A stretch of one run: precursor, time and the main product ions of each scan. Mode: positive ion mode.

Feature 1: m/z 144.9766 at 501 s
mz  abundance
86.096  4
104.051  13
121.965  100
122.967  13
123.970  5
129.028  7
131.966  17
135.971  5

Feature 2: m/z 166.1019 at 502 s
mz  abundance
83.061  8
84.046  10
112.051  6
115.969  9
121.026  7
124.086  100
125.084  26
126.076  6
148.073  6

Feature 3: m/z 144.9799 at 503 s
mz  abundance
85.039  10
98.060  6
103.961  7
104.046  13
118.970  7
121.967  100
128.074  7
129.025  4
131.960  15
144.984  12

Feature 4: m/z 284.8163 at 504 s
mz  abundance
80.948  31
83.083  100
84.078  48
95.085  40
115.907  50
133.044  42
157.045  38
169.036  52
215.197  35
266.279  79
283.269  65

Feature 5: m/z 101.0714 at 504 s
mz  abundance
98.006  6
101.071  100

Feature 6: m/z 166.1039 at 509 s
mz  abundance
80.949  10
83.061  20
85.080  15
103.081  14
115.961  8
124.057  9
124.088  100
125.070  20
126.086  9
138.107  21
148.090  33
150.107  8

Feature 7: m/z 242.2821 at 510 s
mz  abundance
139.046  7
160.064  8
181.125  6
184.889  11
228.891  5
242.283  100

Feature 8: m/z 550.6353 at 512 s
mz  abundance
80.949  2
88.043  2
90.975  2
117.090  6
134.043  2
157.117  2
162.901  2
175.134  2
184.889  2
186.125  4
189.075  2
190.900  6
298.344  4
303.712  2
400.758  2
462.157  2
466.298  2
511.095  2
550.630  100

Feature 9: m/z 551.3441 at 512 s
mz  abundance
90.979  24
117.093  70
156.096  28
185.052  30
198.046  24
216.054  25
216.099  28
277.212  22
292.213  22
295.213  28
295.268  26
296.268  31
297.271  31
298.347  100
320.858  23
385.749  29
429.280  29
444.729  22
502.684  41
519.328  27
531.348  40
534.509  24
548.350  25
549.356  28
549.445  26

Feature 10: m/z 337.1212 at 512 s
mz  abundance
125.137  34
135.003  53
140.066  43
156.140  40
173.132  45
178.134  40
182.189  42
184.892  38
195.122  100
222.900  53
243.085  49
243.123  36
255.827  38
335.178  36
335.217  47

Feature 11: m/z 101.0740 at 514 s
mz  abundance
89.003  6
101.071  100

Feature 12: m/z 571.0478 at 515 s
mz  abundance
80.950  11
87.046  9
99.079  6
117.095  6
118.093  7
140.068  8
162.016  7
168.041  7
186.129  8
195.097  8
198.890  10
226.966  16
233.030  7
242.852  8
255.166  8
282.278  6
284.297  8
294.862  6
300.291  17
310.831  7
336.920  15
342.770  15
343.746  8
354.797  7
364.926  7
369.972  9
404.753  10
404.799  7
409.195  8
414.741  7
457.358  9
522.672  9
567.628  6
568.561  21
569.465  6
571.055  100

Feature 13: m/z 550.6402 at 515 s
mz  abundance
100.084  20
158.964  15
174.034  16
175.131  20
184.889  61
186.973  17
195.150  18
212.036  16
246.080  15
276.155  25
281.292  14
284.242  15
284.802  18
298.348  100
299.348  42
315.192  15
331.721  14
385.801  14
446.722  18
462.784  19
469.323  14
474.344  16
499.818  20
511.277  16
517.460  13
528.996  16
530.851  25
531.019  14
544.372  18
547.473  31

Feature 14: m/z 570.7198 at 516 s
mz  abundance
123.042  5
149.099  6
184.887  7
189.012  5
200.957  5
215.154  8
226.926  5
244.166  5
284.811  5
290.128  5
302.826  6
306.834  5
308.974  5
331.731  5
344.776  7
355.204  5
355.793  6
371.234  5
386.773  5
402.877  6
427.690  5
431.066  5
450.764  5
482.739  5
483.166  5
522.666  5
528.990  5
532.349  7
568.571  9
570.723  100

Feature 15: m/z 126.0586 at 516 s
mz  abundance
84.057  100
101.949  51
116.963  95
118.964  43
124.085  78

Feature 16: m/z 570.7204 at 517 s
mz  abundance
102.100  5
117.093  7
122.054  4
159.142  5
175.128  4
184.886  4
185.888  4
186.126  7
206.141  5
211.170  5
235.075  6
244.162  4
283.277  8
284.822  7
285.240  6
295.286  4
300.292  7
303.209  5
305.869  5
342.768  5
380.247  4
515.005  5
516.847  4
525.037  5
556.117  5
557.229  6
568.577  10
570.721  100

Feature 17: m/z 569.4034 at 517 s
mz  abundance
115.093  53
117.092  100
124.086  43
135.089  46
148.014  41
191.906  36
209.111  45
226.951  47
235.901  42
262.259  35
270.127  35
273.182  39
283.279  63
299.307  36
301.290  45
337.200  39
342.770  39
358.167  35
402.713  35
416.957  35
428.005  41
449.709  38
498.822  34
503.382  36
513.455  42
522.689  34
534.437  46
565.181  34
567.362  35

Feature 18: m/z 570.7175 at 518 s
mz  abundance
81.032  5
90.045  4
117.093  13
159.117  4
175.102  4
188.907  3
215.151  8
249.172  3
273.826  3
284.813  4
287.874  4
306.222  5
314.212  3
320.862  3
371.015  4
409.773  3
467.008  5
526.085  4
526.610  4
545.443  4
566.136  4
568.569  5
570.723  100

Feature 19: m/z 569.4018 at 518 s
mz  abundance
82.923  49
90.979  76
151.072  37
166.090  48
184.975  40
185.114  44
188.099  46
188.907  51
195.116  49
215.145  100
226.879  68
228.938  38
233.168  70
240.971  49
273.196  44
282.275  44
283.266  44
298.267  37
302.212  95
305.828  54
310.305  35
342.774  41
352.798  65
354.812  40
470.820  59
474.713  46
559.195  49
565.761  54

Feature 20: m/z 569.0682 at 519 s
mz  abundance
81.032  37
117.091  54
158.963  50
175.128  26
184.867  29
184.887  28
186.124  100
215.140  62
233.171  36
282.272  48
286.864  40
291.229  30
329.191  25
371.236  53
380.262  30
389.255  27
546.040  25
552.976  31
565.041  35
566.569  31
569.060  35

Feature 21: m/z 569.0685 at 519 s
mz  abundance
81.033  52
117.092  73
122.107  30
135.111  32
175.122  39
184.891  35
185.117  31
186.122  100
215.115  39
233.170  58
234.043  35
244.162  45
284.819  34
286.860  45
302.207  36
310.313  46
310.343  38
311.313  34
381.861  30
409.243  30
543.551  32
545.370  40
563.874  30
567.417  33

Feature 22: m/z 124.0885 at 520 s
mz  abundance
83.061  2
116.967  1
124.087  100

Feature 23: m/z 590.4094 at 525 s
mz  abundance
81.032  5
85.096  6
122.935  7
175.133  8
182.908  5
184.849  7
186.130  7
218.920  5
224.242  5
224.878  7
225.096  6
244.158  6
264.278  5
281.108  8
284.808  10
310.314  11
346.785  5
352.823  7
367.138  8
402.755  5
429.284  10
437.727  5
475.361  5
525.991  5
526.249  7
546.634  5
547.005  6
554.897  6
570.366  6
587.550  80
588.407  7
588.482  7
588.553  32
588.891  12
590.401  100

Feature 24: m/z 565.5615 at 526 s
mz  abundance
81.032  17
117.093  17
139.111  8
158.968  29
169.992  8
184.885  16
185.111  12
202.892  8
226.949  23
228.144  11
244.168  8
248.094  10
281.300  27
281.985  8
282.280  69
283.280  38
291.202  7
299.314  24
300.287  14
301.002  8
302.853  9
309.324  9
310.310  100
311.313  19
327.297  8
342.766  10
350.813  7
380.210  18
381.026  8
430.928  8
456.813  11
542.758  8
562.278  8
562.324  9
563.349  34
565.569  90

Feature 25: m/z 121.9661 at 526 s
mz  abundance
117.983  10
121.966  100

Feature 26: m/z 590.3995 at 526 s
mz  abundance
78.062  3
81.032  5
117.091  6
157.105  3
168.038  4
175.133  7
184.892  4
216.923  3
226.950  3
233.178  3
248.165  3
256.156  4
267.180  8
284.823  3
302.204  3
310.307  4
331.225  4
352.797  3
389.254  4
423.117  3
429.271  3
441.318  3
450.838  3
478.865  3
496.830  3
587.427  4
587.481  5
587.549  47
588.550  22
590.401  100

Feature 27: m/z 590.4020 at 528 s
mz  abundance
81.032  4
117.094  4
175.133  4
186.121  2
215.142  3
233.172  3
264.268  3
267.180  2
284.813  2
310.309  2
352.791  2
445.280  2
587.465  2
587.546  42
588.375  3
588.400  3
588.556  21
588.885  3
590.401  100

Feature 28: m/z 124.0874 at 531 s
mz  abundance
83.063  3
124.087  100

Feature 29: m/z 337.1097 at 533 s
mz  abundance
81.067  100
107.966  41
124.039  46
132.985  35
168.037  39
169.028  43
176.979  65
190.897  43
200.862  57
204.033  93
240.215  39
247.127  43
272.045  50

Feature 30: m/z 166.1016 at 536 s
mz  abundance
83.062  6
84.046  8
124.086  100
125.072  10
134.073  4
166.101  75

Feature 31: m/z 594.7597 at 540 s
mz  abundance
81.031  14
115.075  6
117.090  34
174.078  6
175.134  21
177.132  6
184.888  15
186.123  23
190.901  8
196.121  5
215.149  7
224.232  6
230.041  5
233.176  6
236.239  41
240.841  5
252.267  10
254.247  6
257.090  5
258.874  5
264.268  69
265.270  14
282.279  12
285.813  5
291.212  7
293.317  5
311.313  7
327.336  7
487.324  10
547.580  8
558.562  18
576.571  100
577.580  46
578.579  11
591.084  7
592.979  6

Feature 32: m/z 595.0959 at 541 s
mz  abundance
81.031  21
99.079  9
115.076  11
117.091  42
146.113  11
175.141  18
184.885  14
185.119  7
186.123  18
215.148  16
233.167  8
234.181  9
236.237  56
237.239  13
238.243  6
254.245  17
258.882  11
262.202  7
264.269  81
265.275  13
266.275  10
282.283  9
291.233  9
300.739  6
309.330  10
469.334  6
505.342  7
537.444  9
558.559  9
559.570  8
575.514  9
576.570  100
577.571  36
578.576  9
593.538  9
593.589  11

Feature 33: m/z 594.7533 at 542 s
mz  abundance
81.032  23
83.087  15
90.979  11
117.091  69
126.050  11
137.112  13
175.134  34
184.891  12
186.122  11
215.068  12
215.149  22
226.946  26
227.967  10
228.804  10
233.171  15
236.234  49
237.240  27
252.269  18
254.248  14
258.893  17
259.830  10
264.266  42
265.274  13
273.186  11
291.218  10
302.226  10
313.185  11
379.838  10
388.846  11
389.248  11
447.288  15
558.558  30
559.569  10
576.570  100
577.573  54
591.406  13

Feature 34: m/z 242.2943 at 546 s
mz  abundance
85.100  100
107.970  59
124.087  35
127.073  37
133.975  52
173.079  61
184.890  35
213.119  70

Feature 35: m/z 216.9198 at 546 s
mz  abundance
80.948  100
90.976  31
136.045  11
173.033  13

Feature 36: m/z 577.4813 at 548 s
mz  abundance
83.088  9
95.092  11
97.102  18
101.076  13
125.134  9
132.986  10
139.145  9
151.113  12
158.965  14
165.135  17
208.202  10
210.951  11
215.967  8
216.919  9
217.025  8
221.225  9
226.950  11
239.095  10
245.191  8
281.231  11
284.807  8
321.243  28
324.283  13
333.120  8
338.103  10
339.331  11
352.796  9
406.915  8
475.103  9
488.920  12
561.259  8
574.382  11
574.882  10
575.417  43
575.897  8
577.476  100

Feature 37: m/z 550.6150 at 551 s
mz  abundance
80.949  13
109.029  14
188.781  21
213.073  19
223.093  12
226.944  19
252.970  24
260.126  13
282.822  12
282.957  13
284.815  13
285.028  13
295.856  14
295.899  12
298.346  100
299.356  31
316.845  12
322.970  12
325.177  21
326.885  15
333.171  20
333.258  12
344.978  20
408.883  13
433.879  16
449.944  13
472.763  14
483.120  13
493.898  13
513.349  14
529.478  13
535.389  13
547.381  13
548.336  13
548.492  13
548.615  19

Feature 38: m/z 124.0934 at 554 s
mz  abundance
83.063  100

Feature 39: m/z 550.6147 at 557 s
mz  abundance
80.947  11
99.081  10
107.967  15
158.965  19
170.029  11
184.854  10
197.049  11
197.132  13
199.005  15
216.925  17
226.948  12
242.930  13
243.934  12
253.937  10
268.258  12
296.334  9
298.349  100
332.313  11
372.945  11
376.065  10
380.953  13
385.176  13
385.310  14
415.008  14
437.018  13
454.942  10
482.904  10
489.386  10
490.401  14
493.207  11
502.715  10
530.320  10
534.511  19
547.339  31
547.475  17
548.178  11

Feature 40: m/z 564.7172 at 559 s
mz  abundance
82.957  13
90.978  21
97.099  10
158.964  38
169.041  9
190.901  16
191.021  11
196.093  10
226.952  100
227.931  10
233.951  9
251.024  13
258.956  10
282.282  49
283.281  21
284.815  11
285.938  9
299.303  26
309.333  30
310.308  34
311.308  25
352.797  10
358.957  9
362.938  22
364.993  9
380.180  9
429.273  9
495.093  10
496.908  10
507.732  10
545.492  10
561.320  26
561.373  11
562.362  10
562.391  13
564.716  55

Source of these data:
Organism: Homo sapiens
Acquired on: impact
Preparation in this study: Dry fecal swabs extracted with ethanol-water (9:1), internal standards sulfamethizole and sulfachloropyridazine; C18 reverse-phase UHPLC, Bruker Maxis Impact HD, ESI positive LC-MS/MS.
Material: feces
Clinical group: healthy
Method: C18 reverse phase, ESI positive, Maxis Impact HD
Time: day 0
Extract: ethanol-water (9:1)
Project: Malawi Legume Study
Keywords: Stool, metabolomics
